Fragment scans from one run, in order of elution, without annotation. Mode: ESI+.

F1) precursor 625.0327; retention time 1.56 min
strong (>30%): 622.029
medium (5-30%): 540.006 623.032
weak (<5%): 393.972 475.996 477.989 558.016

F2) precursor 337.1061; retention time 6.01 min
strong (>30%): 103.073 337.107
medium (5-30%): 133.063 197.011

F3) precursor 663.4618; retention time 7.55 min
strong (>30%): 663.466
medium (5-30%): 622.024

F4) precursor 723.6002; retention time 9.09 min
strong (>30%): 723.602

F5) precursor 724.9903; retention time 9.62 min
strong (>30%): 117.089 190.906 707.458

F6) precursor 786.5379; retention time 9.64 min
strong (>30%): 786.536
medium (5-30%): 184.071 389.265 505.340 563.377

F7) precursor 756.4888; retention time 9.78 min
strong (>30%): 756.491
medium (5-30%): 87.042 200.123 203.128 475.289 533.323 649.412
weak (<5%): 157.124

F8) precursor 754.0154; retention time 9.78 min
strong (>30%): 417.242 475.294 533.331 733.477 733.990 734.499

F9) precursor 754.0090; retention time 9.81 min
strong (>30%): 117.087 475.294 733.480

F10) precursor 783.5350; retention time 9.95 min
strong (>30%): 87.043 258.158 417.253 475.293 476.288 533.329 591.380 649.418 707.443 763.018

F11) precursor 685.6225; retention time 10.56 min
strong (>30%): 384.327 386.344 387.347
medium (5-30%): 105.068 355.301 385.328 401.356 402.357 403.370 404.373 667.615 668.617
weak (<5%): 131.080 300.236 367.293 388.348 493.047 513.260 625.388 669.620

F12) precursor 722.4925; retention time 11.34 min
strong (>30%): 495.268 551.326 552.337 607.391 608.396 663.453 664.458 685.437
medium (5-30%): 439.205 440.203 496.273 553.338 608.320 609.400 665.460 685.335 686.431

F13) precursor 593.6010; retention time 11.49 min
strong (>30%): 310.313
medium (5-30%): 309.328 311.315 327.340 328.341
weak (<5%): 282.279 312.318 338.343 593.596

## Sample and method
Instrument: maXis
Study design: Three Leptospira strains were grown in two media, a minimal medium and a medium with vitamin B12, to compare their metabolite profiles. Blanks and standard mixes were run alongside the cultures.
Method: C18 LC-MS/MS positive mode, maXis
Run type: blank
Project: Leptospira-media-test
